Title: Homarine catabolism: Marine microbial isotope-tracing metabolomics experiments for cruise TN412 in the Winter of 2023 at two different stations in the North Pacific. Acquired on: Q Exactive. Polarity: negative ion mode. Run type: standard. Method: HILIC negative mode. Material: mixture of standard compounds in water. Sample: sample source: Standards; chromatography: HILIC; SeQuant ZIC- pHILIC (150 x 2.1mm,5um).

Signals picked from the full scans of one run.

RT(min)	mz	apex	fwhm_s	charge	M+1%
17.89	76.003	9.3e4	7	-	-
17.89	210.078	9.2e4	6	-	-
17.89	210.059	9.0e4	24	-	-
17.89	96.008	9.0e4	13	-	-
17.89	179.057	8.9e4	6	-	-
17.89	110.024	8.5e4	6	-	-
17.89	107.037	8.4e4	6	-	-
17.89	117.019	8.2e4	6	-	-
17.89	61.027	7.9e4	19	-	-
17.89	151.051	7.5e4	6	-	-
17.89	162.078	6.7e4	6	-	-
17.89	79.029	6.4e4	6	-	-
17.89	84.044	6.4e4	7	-	-
17.89	199.073	6.2e4	6	-	-
17.91	160.062	8.8e4	7	-	-
17.91	126.030	6.4e4	7	-	-
17.94	183.067	7.0e4	10	-	-
17.94	94.004	6.4e4	7	-	-
17.96	112.936	4.8e5	16	-	-
17.97	61.036	7.5e4	62	-	-
18.02	61.001	2.2e5	7	-	-
18.02	271.901	6.7e4	18	-	-
18.05	145.051	4.9e5	5	-	-
18.05	121.051	3.8e5	5	-	-
18.05	122.035	3.3e5	5	-	-
18.05	134.035	3.3e5	6	-	-
18.05	118.040	3.2e5	5	-	-
18.05	133.051	2.9e5	5	-	-
18.05	90.009	2.8e5	5	-	-
18.05	107.043	2.7e5	5	-	-
18.05	150.066	2.3e5	5	-	-
18.05	89.013	1.6e5	4	-	-
18.05	116.024	1.3e5	6	-	-
18.05	174.067	6.8e4	10	-	-
18.06	251.423	7.2e4	13	-	-
18.08	127.050	5.9e4	7	-	-
18.11	115.075	2.1e5	144	-	-
18.16	135.944	4.0e5	20	-	-
18.16	136.051	3.2e5	7	-	-
18.16	107.043	2.2e5	4	-	-
18.19	61.027	6.6e4	20	-	-
18.30	135.944	4.5e5	49	-	-
18.30	122.035	2.0e5	7	-	-
18.34	191.975	1.4e5	417	-	-
18.37	264.911	6.0e4	6	-	-
18.39	61.001	2.9e5	4	-	-
18.47	124.050	2.5e5	6	-	-
18.48	61.017	2.3e5	4	-	-
18.48	129.091	8.1e4	133	-	-
18.48	117.045	6.4e4	12	-	-
18.50	105.045	4.5e5	7	-	-
18.50	61.017	3.4e5	8	-	-
18.50	156.056	9.1e4	22	-	-
18.51	146.035	1.2e5	20	-	-
18.51	263.912	7.6e4	58	-	-
18.51	205.073	5.6e4	23	-	-
18.53	122.035	6.1e5	16	1	5
18.53	163.062	5.0e5	10	-	-
18.53	130.040	4.9e5	10	-	-
18.53	123.055	3.8e5	18	-	-
18.53	90.009	3.6e5	17	-	-
18.53	159.067	3.4e5	9	-	-
18.53	97.040	2.7e5	9	-	-
18.53	162.067	2.6e5	17	-	-
18.53	189.078	2.1e5	11	-	-
18.53	177.078	2.0e5	16	-	-
18.53	133.040	1.8e5	17	-	-
18.53	214.080	1.7e5	84	-	-
18.53	146.071	1.6e5	11	-	-
18.53	172.062	1.5e5	10	-	-
18.53	89.013	1.5e5	17	-	-
18.53	160.051	1.5e5	18	-	-
18.53	216.089	1.4e5	9	-	-
18.53	190.073	1.4e5	7	-	-
18.53	98.035	1.4e5	6	-	-
18.53	139.050	1.3e5	6	-	-
18.53	108.056	1.2e5	10	-	-
18.53	198.078	1.2e5	18	-	-
18.53	160.062	1.2e5	7	-	-
18.53	150.030	1.1e5	14	-	-
18.53	151.050	9.6e4	14	-	-
18.53	178.062	8.9e4	16	-	-
18.53	158.046	8.9e4	9	-	-
18.53	185.083	8.4e4	16	-	-
18.53	191.093	8.3e4	8	-	-
18.53	135.030	8.3e4	22	-	-
18.53	174.078	8.3e4	7	-	-
18.53	162.078	8.2e4	12	-	-
18.53	72.008	8.1e4	22	-	-
18.53	207.953	8.1e4	123	-	-
18.53	188.057	7.8e4	25	-	-
18.53	142.040	7.6e4	24	-	-
18.53	199.062	7.3e4	17	-	-
18.53	191.057	7.2e4	22	-	-
18.53	176.082	7.1e4	21	-	-
18.53	117.019	6.8e4	6	-	-
18.53	230.105	6.3e4	15	-	-
18.53	176.046	5.8e4	10	-	-
18.53	207.088	5.6e4	5	-	-
18.53	196.062	5.6e4	26	-	-
